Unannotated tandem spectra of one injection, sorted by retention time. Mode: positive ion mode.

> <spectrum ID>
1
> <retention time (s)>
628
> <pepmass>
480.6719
mz|rel_int
172.1178|12
198.9547|10
242.9317|10
254.2796|12
256.2964|14
257.2964|10
286.3311|10
297.2444|11
319.2173|10
348.9930|11
364.8940|10
389.1729|10
396.9441|10
399.2109|12
401.2251|10
413.2729|10
415.2942|10
441.2923|13
477.3195|13
477.4236|100
478.4315|66
478.5279|15

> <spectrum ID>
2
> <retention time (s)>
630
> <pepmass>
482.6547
mz|rel_int
116.0982|3
173.1465|3
219.9379|3
226.9481|3
228.2689|3
254.2831|7
256.3003|3
287.8858|3
294.9337|3
330.8905|4
390.8710|3
412.9601|3
413.2670|3
419.1901|3
441.4064|3
450.2585|3
456.9073|4
464.4965|3
465.5349|3
480.2704|3
480.3244|4
480.5494|100

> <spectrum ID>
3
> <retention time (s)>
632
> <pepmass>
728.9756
mz|rel_int
226.9473|23
237.1405|8
252.8793|16
253.8738|8
254.9465|8
268.9539|8
301.1647|8
316.2807|9
336.9222|9
393.2227|8
397.0276|9
419.3797|11
456.8371|8
458.8443|12
623.5291|9
651.4948|9
685.4345|100
686.4409|65
687.4305|10
725.4345|9
725.7673|8
727.4580|15

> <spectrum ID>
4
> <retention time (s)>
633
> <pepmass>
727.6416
mz|rel_int
184.9852|7
252.8795|10
265.1591|8
271.1248|6
301.1714|6
306.8959|6
388.8563|6
419.3857|8
467.2357|6
519.5875|7
592.7972|9
594.7772|7
594.8403|6
685.4352|100
686.4380|46
687.4513|13
688.4940|8
689.4512|6
690.4663|7
723.4316|8
724.4443|19
725.4440|18

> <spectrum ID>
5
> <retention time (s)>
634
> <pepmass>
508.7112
mz|rel_int
158.9676|36
226.9492|78
242.3035|37
256.2600|28
256.2976|35
264.1264|32
302.1700|42
305.1609|33
306.8961|55
334.2572|33
363.3442|34
371.1642|39
372.1713|40
405.2908|67
424.1454|41
439.1927|29
444.3031|32
450.4012|32
475.8076|35
499.3468|30
506.3813|30
506.5621|100

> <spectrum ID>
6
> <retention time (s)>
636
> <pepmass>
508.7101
mz|rel_int
127.1481|32
158.9643|37
166.0927|42
226.9516|69
228.9725|36
242.2756|33
257.3058|41
306.8949|42
395.2292|51
398.8847|32
405.2964|55
407.9687|40
413.2666|38
439.1508|44
440.8581|32
441.2698|39
465.5210|33
474.3114|37
505.3187|33
505.4420|34
506.5683|100
506.9699|34

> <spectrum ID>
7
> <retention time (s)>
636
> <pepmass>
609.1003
mz|rel_int
48.9693|51
123.0886|48
199.0921|55
214.1598|61
215.1510|64
226.9497|100
232.1933|54
233.1797|64
237.2414|51
265.9923|48
268.9633|48
336.9312|64
362.9281|51
386.9815|49
416.7526|49
475.1134|54
504.3614|51
506.3608|63
541.4516|52
576.8809|51
604.7908|53
607.4203|70

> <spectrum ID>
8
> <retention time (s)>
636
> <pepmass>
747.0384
mz|rel_int
693.3489|6
694.3501|2
709.3793|100
710.3815|40
711.3816|33

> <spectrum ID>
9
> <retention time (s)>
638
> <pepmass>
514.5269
mz|rel_int
141.0490|18
174.9364|15
192.9330|19
226.9507|100
242.9189|32
305.1762|21
311.9306|18
315.1886|24
318.2083|16
318.8723|19
347.8971|15
360.9058|17
362.9196|17
429.0194|20
441.2927|15
469.3152|18
477.4323|20
507.8395|19
511.3357|18
511.5916|18
511.8119|15
514.5250|31

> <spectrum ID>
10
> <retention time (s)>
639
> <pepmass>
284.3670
mz|rel_int
95.8996|91
149.0158|100
170.1925|70
233.8974|81
239.1453|86
240.2451|68
265.0521|72
268.2995|84
282.1980|63

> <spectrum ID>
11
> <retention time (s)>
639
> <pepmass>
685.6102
mz|rel_int
158.9677|55
177.9548|44
226.9538|42
242.9219|39
344.1367|49
346.7869|43
347.1887|47
362.4422|39
362.9218|58
404.4597|41
446.3448|40
447.9006|39
477.4183|40
478.4459|42
481.8860|48
484.9308|48
514.1185|39
559.5320|42
600.3950|41
614.3364|40
682.9421|40
683.4361|100

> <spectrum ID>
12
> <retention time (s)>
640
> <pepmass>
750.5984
mz|rel_int
226.9504|3
693.3461|2
709.3809|100
710.3850|34
711.3810|46
712.3832|20
713.3854|5

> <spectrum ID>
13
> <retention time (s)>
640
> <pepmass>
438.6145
mz|rel_int
215.2535|37
235.1195|35
242.2809|37
243.2806|27
246.9066|53
261.1440|47
294.3120|42
301.0957|33
303.9058|45
307.1124|38
368.0058|50
368.9874|36
371.1661|100
374.1576|37
389.7190|38
406.2189|41
411.7639|32
414.2629|32

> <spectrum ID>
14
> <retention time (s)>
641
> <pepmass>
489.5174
mz|rel_int
158.9729|86
184.8934|74
200.9553|67
201.9494|76
216.9302|71
218.9092|78
219.2096|88
226.9552|97
233.0768|74
241.2673|79
263.0736|95
270.3099|72
283.9727|67
335.1459|72
391.9021|66
413.2757|81
421.2007|67
422.3204|86
449.3946|81
452.2406|66
486.3390|67
487.3479|100

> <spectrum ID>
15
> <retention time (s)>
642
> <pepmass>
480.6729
mz|rel_int
107.9679|13
129.9909|12
191.0391|12
194.1539|13
226.9468|20
228.2656|13
240.2606|16
243.2802|13
254.2837|13
256.2997|15
268.2982|13
270.3149|16
296.3360|18
343.1299|18
349.0488|14
404.6640|15
430.9258|14
441.2994|22
477.4299|100
478.2242|17
478.4338|61
478.7682|17

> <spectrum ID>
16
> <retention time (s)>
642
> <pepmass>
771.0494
mz|rel_int
55.0747|6
110.8692|8
112.0477|6
158.8223|6
158.9649|13
226.9518|100
256.3047|7
320.8689|6
352.8920|6
362.8629|6
362.9239|22
376.8640|6
410.8758|6
411.1218|6
430.9159|18
494.5655|10
498.9054|23
500.9090|8
566.8915|19
568.8998|10
634.8795|11
709.3693|6

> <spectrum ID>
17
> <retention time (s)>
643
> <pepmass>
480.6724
mz|rel_int
72.8769|8
97.1012|8
135.0480|8
195.1697|8
226.2496|12
243.9414|8
254.2793|10
321.2571|8
331.2155|8
338.3987|8
351.1966|8
351.3458|8
352.2078|10
368.8834|8
434.7668|9
441.2980|20
442.2895|9
445.3142|8
477.4277|100
478.2801|8
478.4301|70
478.5261|19

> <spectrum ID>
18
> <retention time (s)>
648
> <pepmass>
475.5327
mz|rel_int
182.8321|74
187.1789|58
202.8553|67
226.9540|81
264.1268|56
279.2281|48
303.2824|44
306.8231|59
328.2715|71
445.4664|62
467.9290|63
472.4901|51
473.2077|37
473.3431|97
473.4239|44
473.4907|100
473.8097|52

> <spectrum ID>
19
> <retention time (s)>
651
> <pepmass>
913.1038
mz|rel_int
158.9628|14
226.9492|26
227.9532|10
228.9516|11
243.9387|10
294.9419|11
300.9644|7
304.2457|8
306.8961|7
309.0330|8
352.8958|8
362.9464|7
377.8459|7
430.9096|17
465.2038|7
494.5658|100
494.6683|8
495.5667|77
500.7266|7
507.1317|16
610.8399|8
909.6546|15

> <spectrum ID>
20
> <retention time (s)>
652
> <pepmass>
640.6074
mz|rel_int
158.0211|47
158.9655|47
173.1538|56
221.0756|49
226.9553|100
272.1978|57
288.3216|58
294.9339|61
310.8866|49
311.2937|54
330.2323|47
430.9120|49
430.9514|47
438.5102|49
449.1447|52
508.1457|47
515.8897|52
606.3837|50
611.4360|57
622.7103|49
637.3966|68
638.5295|54

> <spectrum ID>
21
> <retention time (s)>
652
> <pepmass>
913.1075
mz|rel_int
140.0892|8
158.9619|8
161.0142|7
226.9521|12
250.1500|7
265.9637|7
362.9284|10
372.1171|7
392.3202|7
395.8475|7
456.4526|7
494.5680|100
495.5718|23
524.8312|8
540.3377|7
571.9375|7
685.4366|7
718.8351|7
777.3220|7
787.0660|7
910.6765|9
911.5934|13

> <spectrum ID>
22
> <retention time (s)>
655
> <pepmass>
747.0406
mz|rel_int
693.3491|3
709.3799|100
710.3831|39
711.3789|18

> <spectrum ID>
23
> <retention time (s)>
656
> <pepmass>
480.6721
mz|rel_int
172.1190|43
175.9618|43
179.0129|49
187.0260|72
196.9699|55
226.9479|51
228.2332|49
243.2872|59
254.2847|44
256.2539|47
258.2864|47
347.7899|58
422.4797|43
426.5219|43
441.2961|100
442.2900|59
443.2960|42
477.4256|43
478.3128|42
478.4238|56
478.5247|80
478.9296|44

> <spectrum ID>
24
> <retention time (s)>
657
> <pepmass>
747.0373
mz|rel_int
226.9548|4
693.3510|7
694.3499|2
709.3798|100
710.3849|31
711.3799|22

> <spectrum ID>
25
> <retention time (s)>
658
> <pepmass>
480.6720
mz|rel_int
198.9716|17
200.2535|30
228.2717|25
229.2739|20
256.2605|33
256.2968|29
257.3060|18
257.9256|22
268.2657|19
269.3031|23
286.3077|22
297.0867|18
344.3659|20
370.3261|24
378.9025|20
400.6913|20
403.2524|28
413.2630|25
436.4744|18
441.2985|100
462.4441|19
477.5023|26

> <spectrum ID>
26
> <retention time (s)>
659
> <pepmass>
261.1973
mz|rel_int
90.9799|34
130.1200|24
138.0309|20
178.9859|20
200.9350|19
215.1536|20
217.0989|23
219.1000|21
224.1325|19
245.0925|21
247.1214|21
248.1390|25
258.2862|20
259.0203|24
259.0796|26
259.1165|17
259.1600|18
259.2828|100

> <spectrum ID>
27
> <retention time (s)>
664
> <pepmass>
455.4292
mz|rel_int
177.1089|22
182.8882|23
184.8860|17
242.2816|19
252.8755|17
253.0687|17
281.2693|19
293.1076|17
318.8544|30
320.0066|21
320.8606|43
385.1737|28
386.1886|17
388.8564|21
403.0002|17
437.3305|19
452.4682|25
452.5170|100
453.1565|19
453.2600|17
453.3955|36
453.5196|78

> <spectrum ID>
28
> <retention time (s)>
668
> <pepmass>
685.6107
mz|rel_int
135.0044|16
184.8934|17
185.1343|17
213.1103|31
226.9540|48
236.1455|16
242.9206|17
259.9204|17
276.2206|18
284.8485|19
297.2824|16
310.9144|20
361.8709|17
362.9327|28
426.3331|20
430.9175|33
447.2993|17
621.4175|20
624.4737|16
626.5239|17
682.9796|19
683.4311|100

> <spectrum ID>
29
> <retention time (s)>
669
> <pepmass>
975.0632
mz|rel_int
158.9615|6
226.9530|22
294.9392|6
362.9248|15
368.2272|6
430.9176|17
431.6949|5
453.5279|5
461.0506|6
494.4686|6
494.5650|100
495.5700|32
496.5683|6
497.5815|6
532.9301|7
565.3513|5
566.8893|7
702.8553|12
838.8367|9
906.3426|6
932.3384|5
975.0705|5

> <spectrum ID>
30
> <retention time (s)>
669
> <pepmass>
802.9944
mz|rel_int
115.1119|12
146.1125|11
158.8349|12
221.0961|10
226.9507|100
292.9652|11
362.9262|37
420.8823|11
430.9149|44
431.9291|13
432.9236|10
432.9733|13
498.9017|39
531.1631|10
533.0541|13
566.8904|23
593.8514|9
634.8721|23
670.0002|11
759.8131|10
799.4765|11
800.6616|13

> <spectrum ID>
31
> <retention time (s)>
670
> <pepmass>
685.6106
mz|rel_int
153.1023|31
158.9639|54
168.0501|29
197.9712|32
226.9499|97
243.1717|29
244.0195|33
288.0476|33
342.8722|29
344.2220|31
350.8021|30
357.1436|51
362.9234|41
456.8286|34
498.8930|34
506.0839|30
609.4099|31
618.9169|35
619.9469|31
620.5663|33
632.6796|31
683.4305|100

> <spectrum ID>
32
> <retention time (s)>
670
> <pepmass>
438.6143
mz|rel_int
200.1072|40
212.2426|54
214.2519|46
226.9522|47
231.9087|52
242.2838|100
270.3196|51
282.0379|43
301.1696|59
314.9763|38
315.1564|48
320.8584|42
351.8463|43
368.3111|42
373.1709|30
417.4480|41
418.4568|44
436.3085|47
436.3831|42
436.5012|49

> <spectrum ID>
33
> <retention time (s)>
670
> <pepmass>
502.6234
mz|rel_int
106.9469|39
157.0943|38
158.9578|30
182.8939|33
184.0178|33
185.8849|38
219.1771|37
220.1768|35
222.1505|31
226.9502|100
265.9602|29
300.9783|39
320.8640|49
323.9989|31
336.9368|34
363.1967|50
371.1538|70
437.1524|34
437.2376|47
500.2726|40
500.4017|37
500.5200|67

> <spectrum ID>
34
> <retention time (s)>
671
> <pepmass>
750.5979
mz|rel_int
158.9612|3
226.9525|6
251.0846|3
362.9274|4
430.9091|2
631.4144|2
693.3457|7
694.3481|4
695.3477|5
696.3467|4
708.6369|2
709.1243|3
709.3791|100
710.3843|45
710.5613|3
711.3799|56
712.3814|21
713.3823|7
746.8548|4
747.5942|2
747.8428|3
748.8419|3

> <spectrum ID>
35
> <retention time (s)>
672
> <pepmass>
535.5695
mz|rel_int
162.8747|21
177.1856|22
212.2363|22
221.1831|27
224.2517|24
228.9511|21
235.1300|22
236.1391|31
237.1951|25
280.1990|23
328.3283|26
332.8287|24
335.2660|22
336.8410|22
405.1958|22
433.3275|100
434.3292|59
478.5342|22
515.3547|24
532.3595|34
533.3297|30
533.3649|45

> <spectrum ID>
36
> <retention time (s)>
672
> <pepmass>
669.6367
mz|rel_int
158.9628|21
191.1020|8
205.9641|8
226.9486|100
238.0969|9
243.9413|9
277.1829|8
311.2902|8
362.9257|40
363.9319|9
382.3839|9
430.9172|42
431.9184|13
498.9062|12
499.9076|8
501.4426|9
530.8432|9
537.9034|8
625.7803|8
640.4393|17
667.4041|12
667.5696|10

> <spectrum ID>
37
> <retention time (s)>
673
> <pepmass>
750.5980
mz|rel_int
226.9503|4
259.0705|2
315.0534|3
418.1183|2
430.9192|3
456.8339|3
494.5732|3
582.4236|2
645.6822|3
685.4412|2
693.3450|5
694.3478|2
695.3416|5
696.3407|2
709.3790|100
710.3813|37
711.3798|50
712.3815|17
713.3833|5
746.8412|3
747.8481|5
748.8460|3

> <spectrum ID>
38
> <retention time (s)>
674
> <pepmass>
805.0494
mz|rel_int
146.1177|31
147.1199|14
158.9618|17
208.1057|10
226.9502|100
227.9565|21
326.2767|12
356.8310|9
362.9271|26
366.0038|10
382.1546|10
430.9185|12
474.8097|12
488.4333|20
498.8975|19
499.3554|8
541.8172|10
566.8886|26
631.4379|8
634.8676|26
635.8857|17
673.8774|10

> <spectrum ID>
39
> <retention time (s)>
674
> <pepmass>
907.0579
mz|rel_int
158.9644|33
226.9501|100
359.2261|12
362.9251|31
363.9328|22
430.9165|36
494.5632|27
498.9008|15
565.7344|11
627.1963|11
634.8795|20
634.9339|11
635.8904|15
645.6227|11
702.8655|27
765.5057|10
770.8431|27
771.8500|15
772.2368|12
838.8433|18
903.1165|10
903.5599|15

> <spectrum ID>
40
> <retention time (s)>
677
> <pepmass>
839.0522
mz|rel_int
158.9644|13
173.0721|7
226.9511|100
227.9538|10
265.9565|8
294.9385|8
353.0825|7
362.9253|25
365.1634|9
415.1741|7
430.9107|32
494.5599|7
498.9008|16
543.0086|8
566.8921|40
615.1501|7
632.4238|7
634.8729|18
677.0583|7
702.8654|28
703.8578|13
784.9835|7

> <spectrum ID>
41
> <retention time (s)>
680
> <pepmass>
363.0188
mz|rel_int
90.9741|5
156.9915|5
158.9628|100
178.0711|4
182.8933|5
198.1718|6
204.1062|5
224.9862|6
226.9503|96
227.9584|10
228.9539|5
234.9051|5
252.8821|6
294.8777|4
317.0196|5
340.9908|6
343.1842|4
360.2022|5
361.1015|5
361.1574|8
361.2067|6
361.2313|8

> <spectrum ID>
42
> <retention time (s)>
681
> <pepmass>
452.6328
mz|rel_int
173.0829|60
226.9488|100
228.2287|82
242.2781|63
256.2594|58
256.2976|72
305.9302|70
354.6573|70
383.1936|75
386.1864|70
388.8382|65
410.3584|58
413.2614|55
449.3534|65
450.3283|68
450.5003|72
451.1309|62

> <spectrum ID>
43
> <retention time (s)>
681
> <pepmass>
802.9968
mz|rel_int
137.1043|8
140.1356|8
146.1198|10
158.9628|20
168.1037|11
176.9947|8
226.9489|100
260.8698|8
294.9393|8
362.9174|18
430.9117|21
460.9206|9
472.4136|8
488.4221|9
496.5682|9
498.8906|29
500.9253|10
593.6212|8
634.8751|18
702.8456|9
744.8618|12
799.6127|11

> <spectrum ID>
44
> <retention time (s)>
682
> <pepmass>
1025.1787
mz|rel_int
158.9601|10
226.9487|43
227.9572|17
345.1858|10
362.9273|13
363.2419|9
430.9144|16
494.5634|100
495.5640|59
496.5703|21
512.2433|10
519.4059|9
566.9079|19
692.8051|9
706.4783|9
770.8817|9
770.9977|10
897.6284|9
956.5390|9
987.8749|10
989.7833|9
992.2950|9

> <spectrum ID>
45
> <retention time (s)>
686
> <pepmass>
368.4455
mz|rel_int
184.8924|5
186.9032|5
229.9609|6
252.8788|6
257.0599|5
270.2700|6
277.7034|6
282.3137|100
283.3156|13
284.3175|5
301.1365|5
308.1971|6
308.3246|14
309.3344|5
324.3334|6
326.3385|41
327.3466|15
328.3645|5
342.7647|7
347.2292|7
353.1457|7
353.3514|6

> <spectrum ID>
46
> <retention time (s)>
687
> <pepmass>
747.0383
mz|rel_int
141.0560|10
156.0135|8
158.9639|8
210.0909|9
226.9500|22
271.0950|10
385.0852|9
450.8189|8
456.8366|9
470.9543|9
494.5559|8
540.8929|11
651.0880|9
693.3377|15
709.3763|100
709.4849|8
710.3836|27
711.3766|16
712.5250|8
744.8291|22
745.4263|11
745.4664|9

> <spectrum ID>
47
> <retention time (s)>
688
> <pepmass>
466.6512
mz|rel_int
147.0453|71
158.9615|59
187.9959|56
205.1599|76
226.9568|100
227.9591|61
243.9417|53
264.9259|56
289.1876|56
322.3497|58
348.3651|55
362.9230|56
390.8468|82
398.1978|56
422.2709|71
430.9104|77
438.4843|80
463.2730|79
464.4573|50
464.5098|82

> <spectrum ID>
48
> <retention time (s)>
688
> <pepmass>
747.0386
mz|rel_int
158.9577|9
226.9506|27
270.3162|12
270.9945|10
271.3116|10
337.1521|11
362.9235|15
408.9698|11
412.1310|9
478.4896|11
494.5566|19
495.5669|24
511.8113|10
514.8831|13
566.8798|10
592.8235|11
673.6044|10
680.4384|9
709.3790|100
710.3882|43
711.3828|23
714.9925|11

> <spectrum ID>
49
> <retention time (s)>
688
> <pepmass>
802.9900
mz|rel_int
106.9469|11
146.1130|12
158.9612|16
162.9994|13
226.9517|100
242.9234|10
289.2712|9
349.2086|15
362.9258|30
363.9401|9
388.8432|10
422.8681|10
430.9132|39
498.9043|38
532.4290|10
557.8204|11
566.8827|13
589.8959|10
603.3807|11
634.8823|10
701.4317|9
800.6701|13

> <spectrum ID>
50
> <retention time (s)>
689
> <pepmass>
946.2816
mz|rel_int
135.0066|6
146.1178|6
158.9577|11
226.8039|6
226.9489|27
272.7753|8
310.9457|6
335.9657|8
362.9217|8
367.0899|6
384.3129|6
406.9648|6
430.9054|10
441.2954|7
466.5342|10
474.4677|6
494.5623|100
495.5680|37
496.5763|11
582.6691|7
621.2650|6
622.8680|6

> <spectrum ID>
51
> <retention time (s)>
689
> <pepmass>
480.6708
mz|rel_int
222.8455|34
226.9484|69
229.2369|40
254.2866|60
256.2651|90
257.2619|53
263.1225|38
270.2776|41
311.1957|36
315.8038|34
354.3671|34
372.7202|46
382.0705|34
384.0410|35
399.7687|34
456.7208|37
477.3555|39
477.4249|100
477.4867|40
478.3249|34
478.4317|100
478.5325|50

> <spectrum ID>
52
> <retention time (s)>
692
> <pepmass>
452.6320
mz|rel_int
135.1198|30
200.2081|62
226.2588|36
228.2274|33
240.2821|35
259.0322|30
261.0197|32
284.2976|29
315.1525|30
320.8638|33
357.3312|30
369.2239|29
380.3521|30
381.3812|30
385.1786|100
387.1342|38
387.2243|32
393.2144|31
438.0301|29
449.3925|30
450.5194|35
450.8785|31

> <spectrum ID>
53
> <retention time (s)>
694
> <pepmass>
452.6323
mz|rel_int
126.1271|60
135.1199|100
158.9632|77
184.8885|73
188.9847|87
226.1900|73
228.2671|70
240.2698|80
242.2820|87
257.0984|80
259.0291|63
282.2816|90
307.3213|78
320.8572|77
354.8045|67
368.3757|68
379.8518|63
385.1742|83
385.2769|67
390.9648|63
414.2674|68
448.7686|75

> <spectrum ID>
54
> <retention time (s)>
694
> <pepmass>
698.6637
mz|rel_int
75.0088|9
158.9624|46
220.9509|10
226.9504|100
226.9807|9
227.9580|11
236.1302|10
294.9415|9
362.9271|17
373.8763|10
403.2722|14
421.1227|12
430.9133|29
444.9998|9
498.8991|18
566.8860|59
593.8264|9
634.8692|14
664.9564|10
696.4681|9
696.5130|11
696.6467|10

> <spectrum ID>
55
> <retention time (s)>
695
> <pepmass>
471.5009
mz|rel_int
158.9592|19
163.9127|12
179.0771|13
198.9997|12
201.9522|12
228.9546|15
265.9551|13
268.9669|28
273.1896|24
274.1805|28
336.9355|15
359.3731|17
362.2985|13
362.7077|18
437.2937|18
461.2639|13
468.2850|16
468.3850|16
469.2762|23
469.3277|100
469.4088|18
469.5331|21

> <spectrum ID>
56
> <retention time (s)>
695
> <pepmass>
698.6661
mz|rel_int
147.0839|10
158.9644|14
198.9548|8
217.0788|8
226.9509|100
227.9521|11
265.2273|9
278.2081|8
294.9430|13
359.8749|8
362.9254|22
363.9251|9
430.9151|51
431.8972|9
498.8985|12
523.6050|8
566.8795|38
616.9185|9
626.8672|8
634.8752|12
648.0211|10
665.4033|9

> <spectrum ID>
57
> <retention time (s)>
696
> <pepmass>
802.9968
mz|rel_int
100.0253|6
146.1157|7
158.9636|26
226.9503|100
294.9361|12
325.1603|8
345.0124|7
351.2419|11
362.9290|19
430.9129|32
491.3010|7
494.5551|9
498.8994|32
559.9703|7
566.8919|19
634.8784|9
701.5241|11
718.9781|8
727.6311|7
770.8554|8
800.6192|9
800.6570|10

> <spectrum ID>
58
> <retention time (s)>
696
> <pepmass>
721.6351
mz|rel_int
111.1166|7
201.9663|11
221.0664|7
226.8370|7
226.9492|15
227.9742|10
252.8824|7
362.9540|7
392.3078|9
430.9144|18
447.9091|13
475.4913|9
480.0143|7
521.1310|7
540.8997|7
586.8265|7
649.4894|11
685.4360|100
688.4895|10
718.8223|20
719.4637|15
719.8201|23

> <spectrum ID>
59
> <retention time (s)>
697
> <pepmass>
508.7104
mz|rel_int
165.0689|35
177.1253|33
226.9506|86
256.2465|36
281.1488|44
318.0031|35
322.9399|35
369.7945|35
371.1642|52
386.1139|34
417.4646|35
421.2330|37
433.2785|43
439.1483|76
451.8051|35
469.2638|39
469.3260|67
471.2581|56
480.5730|35
492.5459|44
506.5642|100
506.9710|35

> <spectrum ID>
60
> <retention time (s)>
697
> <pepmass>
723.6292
mz|rel_int
158.9671|9
251.0791|6
283.1486|8
294.9508|6
300.1610|6
320.8658|9
419.3838|16
447.9084|11
499.8370|8
563.3661|7
649.4937|8
650.4977|9
652.5012|7
669.6451|7
685.4362|100
685.5496|6
686.4418|73
687.4529|14
719.8113|11
721.4604|20
721.5123|10
721.5742|9

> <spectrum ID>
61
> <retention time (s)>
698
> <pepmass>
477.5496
mz|rel_int
210.1146|23
226.9506|22
239.9342|30
255.2867|23
256.2652|32
298.3270|25
302.7728|28
318.2124|23
339.1504|24
341.2055|19
346.2446|22
416.2865|21
440.3870|23
460.4955|25
474.3114|100
474.3687|22
474.4663|18
474.8239|24
475.3210|86
475.4095|16
475.4658|35

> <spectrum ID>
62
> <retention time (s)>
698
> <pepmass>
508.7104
mz|rel_int
158.9604|85
226.9471|100
256.2973|58
282.3188|82
289.0957|40
293.0777|40
306.8907|48
362.9278|41
439.1570|48
440.1698|40
441.3006|84
449.3680|41
467.2401|44
470.2624|51
471.2533|62
471.5127|41
472.2498|47
492.5453|49
505.8246|44
506.5187|56
506.5638|66
507.1559|44

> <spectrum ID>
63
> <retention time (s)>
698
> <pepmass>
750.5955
mz|rel_int
226.9524|40
320.1783|14
362.9262|16
363.8229|9
456.1165|11
485.3348|12
494.5573|14
494.5908|9
515.8889|10
548.3687|11
669.4648|10
685.4249|14
693.3441|11
695.3568|15
709.3794|100
710.3823|35
711.3761|52
712.3913|47
746.5439|9
746.8510|47
747.6958|10
747.8534|35

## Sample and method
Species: Cyanobacteria
MS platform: maXis
Preparation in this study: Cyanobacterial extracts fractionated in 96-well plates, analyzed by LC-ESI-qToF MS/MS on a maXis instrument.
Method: LC-ESI-qToF MS/MS, maXis
Study: Cyanobacteria
Repository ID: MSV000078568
